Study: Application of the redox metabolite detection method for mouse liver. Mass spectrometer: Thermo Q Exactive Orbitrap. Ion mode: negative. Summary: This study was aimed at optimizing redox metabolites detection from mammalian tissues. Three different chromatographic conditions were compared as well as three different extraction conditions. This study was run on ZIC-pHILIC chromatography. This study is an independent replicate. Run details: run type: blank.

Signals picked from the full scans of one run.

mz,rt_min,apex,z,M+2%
115.076,8.08,3.7e5,-,-
76.970,8.10,2.5e5,-,-
350.871,8.13,4.6e4,-,-
235.954,8.13,2.8e4,-,-
96.009,8.15,2.7e4,-,-
91.022,8.18,1.0e6,-,-
136.040,8.18,3.4e4,-,-
105.056,8.18,3.0e4,-,-
115.076,8.20,3.8e5,-,-
125.061,8.25,2.5e4,-,-
121.030,8.28,3.4e5,-,-
96.978,8.28,9.1e4,-,-
94.981,8.33,2.5e6,-,-
298.047,8.33,3.1e4,-,-
76.970,8.35,2.3e5,-,-
121.030,8.38,3.0e5,-,-
220.147,8.38,3.9e4,-,-
162.961,8.50,1.7e5,-,-
96.977,8.53,8.5e4,-,-
96.977,8.60,8.6e4,-,-
94.981,8.63,2.6e6,-,-
394.966,8.63,4.5e4,-,-
121.030,8.65,3.1e5,-,-
91.022,8.70,1.0e6,-,-
76.970,8.70,2.4e5,-,-
89.024,8.70,2.4e5,-,-
87.045,8.73,1.6e5,-,-
96.978,8.73,1.0e5,-,-
153.092,8.73,2.8e4,-,-
394.966,8.76,1.3e5,-,-
91.022,8.83,1.0e6,-,-
101.024,8.83,7.2e4,-,-
96.978,8.86,8.4e4,-,-
135.971,8.88,1.6e6,-,-
86.000,8.88,1.9e5,-,-
394.966,8.88,1.6e5,-,-
334.897,8.88,1.0e5,-,-
137.967,8.88,7.1e4,-,-
239.140,8.88,5.9e4,-,-
277.145,8.88,4.8e4,-,-
182.010,8.88,4.6e4,-,-
309.174,8.88,4.4e4,-,-
268.924,8.88,3.3e4,-,-
244.985,8.88,3.3e4,-,-
173.082,8.88,3.0e4,-,-
121.030,8.91,3.3e5,-,-
310.878,8.93,4.9e4,-,-
88.004,8.93,5.4e4,-,-
394.966,8.98,6.7e4,-,-
116.960,8.98,4.9e4,-,-
115.004,8.98,3.3e4,-,-
115.077,9.01,4.0e5,-,-
91.022,9.03,9.7e5,-,-
156.943,9.03,2.5e5,-,-
187.061,9.03,4.7e4,-,-
201.113,9.03,2.7e4,-,-
160.062,9.03,2.6e4,-,-
175.025,9.11,1.3e5,1,-
115.077,9.16,3.4e5,-,-
154.948,9.18,2.1e5,-,-
166.023,9.18,2.9e4,-,-
156.955,9.18,2.7e4,-,-
172.958,9.21,7.0e5,-,-
76.970,9.21,2.7e5,-,-
96.977,9.21,1.1e5,-,-
416.843,9.21,3.3e4,-,-
132.868,9.21,3.2e4,-,-
155.947,9.21,2.9e4,-,-
94.981,9.23,2.8e6,-,-
394.966,9.23,1.1e5,1,-
173.958,9.23,7.1e4,-,-
164.955,9.23,3.0e4,-,-
115.076,9.26,3.5e5,-,-
234.933,9.26,2.8e4,-,-
95.980,9.31,1.6e5,-,-
96.978,9.31,9.6e4,-,-
135.971,9.33,1.0e6,-,-
86.000,9.33,1.6e5,-,-
394.966,9.33,1.2e5,1,-
149.010,9.33,3.5e4,-,-
196.011,9.33,2.9e4,-,-
194.940,9.36,5.6e4,-,-
121.030,9.38,3.2e5,-,-
115.077,9.41,3.4e5,-,-
100.986,9.41,2.3e5,-,-
235.905,9.41,2.6e4,-,-
89.025,9.46,2.7e5,-,-
328.879,9.46,1.2e5,-,-
394.965,9.46,8.7e4,-,-
96.977,9.46,8.3e4,-,-
105.989,9.46,4.0e4,-,-
91.022,9.48,9.8e5,-,-
115.076,9.48,3.6e5,-,-
162.961,9.48,1.9e5,-,-
201.113,9.48,2.6e4,-,-
89.024,9.53,2.1e5,-,-
294.904,9.53,1.1e5,-,-
308.882,9.53,2.9e4,-,-
394.966,9.56,9.0e4,-,-
86.000,9.56,6.6e4,-,-
96.977,9.61,8.3e4,-,-
155.072,9.64,3.9e4,-,-
247.912,9.64,2.8e4,-,-
172.917,9.66,2.6e4,-,-
162.960,9.69,1.9e5,-,-
115.076,9.71,3.8e5,-,-
96.978,9.71,8.3e4,-,-
416.843,9.71,2.8e4,-,-
100.986,9.76,2.2e5,-,-
199.134,9.76,2.5e4,-,-
146.966,9.79,1.4e5,-,-
394.966,9.79,8.2e4,-,-
137.967,9.79,4.3e4,-,-
291.895,9.79,2.7e4,-,-
434.844,9.81,4.4e4,-,-
312.902,9.81,2.9e4,-,-
105.056,9.81,2.6e4,-,-
115.076,9.84,3.9e5,-,-
91.022,9.86,1.0e6,-,-
100.986,9.86,2.4e5,-,-
101.061,9.86,1.8e5,-,-
306.898,9.86,4.6e4,-,-
138.942,9.86,3.2e4,-,-
188.955,9.86,2.9e4,-,-
179.989,9.86,2.7e4,-,-
162.960,9.89,1.9e5,-,-
96.977,9.89,1.0e5,-,-
394.852,9.89,6.9e4,-,-
362.855,9.89,3.6e4,-,-
255.901,9.89,3.4e4,-,-
352.895,9.89,3.0e4,-,-
394.966,9.91,9.2e4,1,-
400.869,9.91,5.2e4,-,-
90.971,9.91,2.8e5,-,-
121.030,9.94,3.2e5,-,-
262.908,9.94,1.5e5,-,-
235.905,9.94,3.7e4,-,-
114.020,9.94,2.7e4,-,-
222.915,9.96,2.9e5,-,-
256.891,9.96,5.6e4,-,-
74.994,9.96,5.4e4,-,-
148.962,9.96,3.9e4,-,-
234.158,9.99,3.0e4,-,-
286.923,9.99,2.8e4,-,-
117.019,10.02,1.5e5,-,-
280.905,10.02,4.4e4,-,-
86.000,10.02,3.6e4,-,-
96.978,10.13,8.4e4,-,-
344.854,10.13,3.4e4,-,-
394.966,10.17,1.0e5,1,-
155.947,10.17,2.8e4,-,-
115.076,10.21,3.7e5,-,-
162.961,10.21,1.8e5,-,-
156.943,10.24,3.1e5,-,-
90.971,10.24,2.9e5,-,-
140.966,10.24,6.7e4,-,-
93.019,10.24,4.2e4,-,-
221.182,10.24,3.6e4,-,-
220.147,10.28,4.4e4,-,-
122.968,10.32,1.7e5,-,-
232.925,10.32,1.1e5,-,-
96.978,10.32,8.6e4,-,-
116.929,10.32,3.3e4,-,-
151.077,10.35,2.7e4,-,-
156.955,10.35,2.7e4,-,-
174.955,10.43,6.0e4,-,-
96.977,10.46,7.4e4,-,-
134.973,10.50,4.3e4,-,-
90.971,10.53,2.7e5,-,-
288.887,10.53,4.4e4,-,-
346.878,10.53,2.9e4,-,-
112.040,10.57,2.8e4,-,-
162.961,10.61,1.9e5,-,-
115.076,10.64,3.5e5,-,-
96.977,10.64,8.1e4,-,-
220.936,10.64,3.9e4,-,-
89.024,10.68,2.3e5,-,-
459.327,10.68,2.8e4,-,-
121.030,10.72,3.1e5,-,-
154.948,10.72,2.1e5,-,-
166.958,10.72,3.2e4,-,-
93.019,10.79,4.1e4,-,-
221.182,10.79,3.6e4,-,-
292.891,10.83,3.3e4,-,-
199.134,10.83,2.7e4,-,-
190.919,10.86,2.9e4,-,-
121.030,10.90,3.0e5,-,-
129.019,10.90,6.8e4,-,-
266.151,10.90,4.2e4,-,-
94.981,10.94,2.3e6,-,-
135.971,10.94,5.6e5,-,-
255.901,11.08,2.7e4,-,-
246.930,11.15,8.8e4,-,-
93.019,11.15,3.5e4,-,-
96.977,11.34,8.2e4,-,-
121.030,11.37,3.1e5,-,-
235.905,11.37,2.9e4,-,-
115.076,11.41,3.6e5,-,-
90.971,11.41,2.8e5,-,-
100.986,11.41,2.2e5,-,-
